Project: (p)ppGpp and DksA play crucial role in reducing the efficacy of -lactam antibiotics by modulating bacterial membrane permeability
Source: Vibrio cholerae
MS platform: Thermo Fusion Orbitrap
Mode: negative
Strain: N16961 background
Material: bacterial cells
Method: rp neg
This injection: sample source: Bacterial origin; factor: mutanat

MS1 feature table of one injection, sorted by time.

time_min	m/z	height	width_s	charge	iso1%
0.94	170.8708	2.5e4	19	-	-
0.94	165.8439	2.4e4	25	-	-
0.94	211.8309	1.9e4	23	-	-
0.94	199.8994	1.8e4	27	-	-
0.94	136.9097	1.7e4	23	-	-
0.94	124.8944	1.6e4	19	-	-
0.94	182.9000	1.4e4	19	-	-
0.94	251.0774	1.1e4	7	-	-
0.94	501.9123	1.1e4	30	-	-
0.94	159.8600	1.1e4	27	-	-
0.94	261.8134	9.5e3	41	-	-
0.94	148.9496	9.0e3	23	-	-
0.94	166.9243	8.9e3	23	-	-
0.94	189.8614	8.3e3	11	-	-
0.94	181.8389	7.2e3	21	-	-
0.94	241.7935	7.1e3	12	-	-
0.94	129.8671	6.7e3	19	-	-
0.94	130.8783	5.6e3	7	-	-
0.94	159.8544	5.6e3	11	-	-
0.94	169.9074	5.0e3	7	-	-
0.94	126.8914	4.8e3	9	-	-
0.94	232.9148	4.6e3	9	-	-
0.94	150.9468	4.1e3	11	-	-
0.97	164.9272	2.8e4	19	-	-
0.97	136.8945	1.8e4	19	-	-
0.97	206.8402	1.3e4	25	-	-
0.97	258.8191	1.1e4	51	-	-
0.97	201.0017	1.1e4	9	-	-
0.97	177.9130	9.7e3	21	-	-
0.97	289.8905	9.0e3	14	-	-
0.97	217.9919	8.4e3	9	-	-
0.97	620.0539	8.1e3	39	-	-
0.97	211.9180	6.3e3	27	-	-
0.97	179.9026	5.7e3	19	-	-
0.97	138.8915	5.3e3	25	-	-
0.97	248.8872	4.9e3	16	-	-
0.97	312.7388	4.7e3	14	-	-
0.97	361.8725	4.6e3	14	-	-
0.97	314.0649	4.6e3	12	-	-
0.97	113.0606	4.1e3	7	-	-
0.97	360.9710	3.9e3	11	-	-
1.00	202.9729	2.2e4	11	-	-
1.00	217.0831	2.0e4	7	-	-
1.00	122.8940	1.7e4	23	-	-
1.00	391.0163	1.7e4	9	-	-
1.00	219.8627	1.7e4	21	-	-
1.00	213.0017	1.6e4	11	-	-
1.00	241.8922	1.5e4	21	-	-
1.00	137.8989	1.1e4	44	-	-
1.00	182.8967	9.7e3	37	-	-
1.00	244.9394	7.4e3	11	-	-
1.00	342.8250	7.3e3	60	-	-
1.00	234.9838	7.2e3	9	-	-
1.00	204.9699	7.0e3	12	-	-
1.00	279.9081	6.7e3	9	-	-
1.00	345.0106	5.7e3	14	-	-
1.00	250.8876	5.2e3	14	-	-
1.00	540.9342	3.4e3	9	-	-
1.03	127.8701	3.3e4	25	-	-
1.03	297.0706	1.3e4	18	-	-
1.03	229.9919	1.2e4	11	-	-
1.03	243.0988	1.0e4	14	-	-
1.03	482.1872	9.5e3	16	-	-
1.03	213.8733	9.3e3	16	-	-
1.03	303.0731	7.7e3	18	-	-
1.03	873.2737	6.7e3	7	-	-
1.03	208.8401	5.9e3	18	-	-
1.03	138.9067	5.5e3	25	-	-
1.03	416.8469	4.4e3	14	-	-
1.03	130.9924	4.0e3	9	-	-
1.05	267.0964	2.7e4	9	-	-
1.05	78.9857	2.0e4	7	-	-
1.05	253.8269	1.2e4	57	-	-
1.05	281.0912	8.5e3	9	-	-
1.05	145.0981	7.6e3	7	-	-
1.05	740.0189	6.5e3	14	-	-
1.05	155.8740	6.2e3	16	-	-
1.05	143.8836	5.1e3	19	-	-
1.05	153.9124	5.0e3	28	-	-
1.05	260.8162	4.8e3	32	-	-
1.05	184.8956	4.6e3	16	-	-
1.05	251.8223	4.1e3	12	-	-
1.05	232.9446	3.6e3	9	-	-
1.08	166.9961	2.7e4	14	-	-
1.08	164.9570	2.2e4	50	-	-
1.08	260.9943	1.8e4	7	-	-
1.08	482.1024	1.7e4	9	-	-
1.08	337.0557	1.7e4	21	-	-
1.08	289.9370	1.4e4	14	-	-
1.08	223.9021	6.4e3	69	-	-
1.08	126.8899	6.1e3	27	-	-
1.08	308.1101	5.5e3	7	-	-
1.08	181.9472	5.3e3	18	-	-
1.08	283.0703	5.2e3	11	-	-
1.08	297.8274	5.1e3	27	-	-
1.08	309.8798	3.9e3	25	-	-
1.11	146.0822	2.8e4	9	-	-
1.11	306.0498	1.5e4	9	-	-
1.11	255.0964	1.3e4	9	-	-
1.11	169.0982	1.1e4	12	-	-
1.11	145.9416	7.3e3	71	-	-
1.11	242.0784	6.0e3	7	-	-
1.11	251.9738	5.6e3	9	-	-
1.14	221.9469	2.1e4	67	-	-
1.14	118.9267	1.7e4	83	-	-
1.14	409.0518	1.6e4	14	-	-
1.14	187.0724	1.5e4	11	-	-
1.14	490.9786	8.4e3	11	-	-
1.14	90.9949	8.3e3	57	-	-
1.14	136.8629	7.3e3	18	-	-
1.14	420.0095	6.6e3	21	-	-
1.14	434.9442	6.3e3	9	-	-
1.14	73.0293	5.3e3	7	-	-
1.14	369.0220	4.8e3	19	-	-
1.14	117.9357	4.8e3	14	-	-
1.14	127.0399	4.4e3	14	-	-
1.14	447.9812	4.1e3	11	-	-
1.17	444.9730	3.2e4	14	-	-
1.17	439.0965	3.2e4	18	-	-
1.17	286.0172	2.8e4	7	-	-
1.17	243.0624	2.6e4	12	-	-
1.17	431.0336	2.1e4	16	-	-
1.17	208.0008	2.0e4	5	-	-
1.17	165.0226	2.0e4	11	-	-
1.17	445.9816	1.6e4	14	-	-
1.17	196.0476	1.6e4	7	-	-
1.17	693.1192	1.5e4	11	-	-
1.17	151.0390	1.3e4	7	-	-
1.17	188.0159	1.3e4	7	-	-
1.17	444.0329	1.2e4	12	-	-
1.17	294.9647	1.1e4	7	-	-
1.17	235.0199	9.1e3	7	-	-
1.17	430.0384	8.5e3	21	-	-
1.17	371.0920	7.9e3	14	-	-
1.17	709.1146	7.4e3	11	-	-
1.17	472.0023	6.1e3	12	-	-
1.17	91.2347	5.8e3	16	-	-
1.17	229.9373	5.7e3	67	-	-
1.17	506.9733	5.6e3	25	-	-
1.17	444.0235	5.4e3	12	-	-
1.17	540.9609	5.4e3	11	-	-
1.17	715.1007	5.3e3	11	-	-
1.17	466.0148	4.9e3	14	-	-
1.17	462.0251	4.8e3	9	-	-
1.17	226.9005	3.9e3	46	-	-
1.17	73.9704	3.8e3	9	-	-
1.20	161.0454	2.7e4	12	-	-
1.20	221.0667	2.7e4	9	-	-
1.20	133.0154	2.6e4	7	-	-
1.20	257.0435	2.5e4	9	-	-
1.20	114.9339	2.3e4	106	-	-
1.20	410.0274	1.9e4	21	-	-
1.20	482.0310	1.3e4	16	-	-
1.20	146.9609	5.3e3	19	-	-
1.20	284.0627	3.7e3	7	-	-
1.23	259.0406	8.1e3	9	-	-
1.23	114.0195	7.6e3	18	-	-
1.23	118.9325	4.6e3	25	-	-
1.23	100.0038	4.5e3	110	-	-
1.23	493.9864	4.1e3	12	-	-
1.23	193.0354	3.5e3	28	-	-
1.26	223.9181	2.2e4	7	-	-
1.26	218.9824	1.7e4	7	-	-
1.26	315.8335	1.7e4	69	-	-
1.26	283.9295	1.6e4	7	-	-
1.26	189.9570	1.3e4	7	-	-
1.26	217.8834	1.2e4	7	-	-
1.26	148.9799	1.2e4	7	-	-
1.26	273.9006	1.0e4	7	-	-
1.26	301.9345	9.8e3	7	-	-
1.26	458.0700	9.7e3	7	-	-
1.26	185.0567	6.9e3	14	-	-
1.26	521.1042	5.2e3	7	-	-
1.26	175.9594	4.2e3	21	-	-
1.26	231.9995	3.9e3	11	-	-
1.26	259.0187	3.6e3	11	-	-
1.29	249.0552	1.3e4	11	-	-
1.29	309.8565	1.1e4	71	-	-
1.29	283.0549	8.8e3	11	-	-
1.29	689.1236	6.3e3	16	-	-
1.29	90.7729	5.9e3	28	-	-
1.29	189.8614	4.3e3	42	-	-
1.29	135.0303	4.1e3	16	-	-
1.29	124.8910	3.2e3	35	-	-
1.32	132.8677	3.1e4	27	-	-
1.32	130.0508	1.2e4	278	-	-
1.32	148.0436	1.1e4	7	-	-
1.32	242.0283	7.3e3	12	-	-
1.35	328.0587	3.3e4	12	-	-
1.35	91.0141	1.5e4	27	-	-
1.35	317.8306	1.2e4	39	-	-
1.35	102.9486	9.4e3	64	-	-
1.35	700.0779	7.3e3	30	-	-
1.35	262.9119	6.0e3	65	-	-
1.35	199.8869	5.3e3	46	-	-
1.35	713.2074	4.6e3	18	-	-
1.35	161.8756	4.5e3	16	-	-
1.35	172.8301	4.2e3	16	-	-
1.35	452.0203	3.8e3	7	-	-
1.38	284.9579	2.3e4	7	-	-
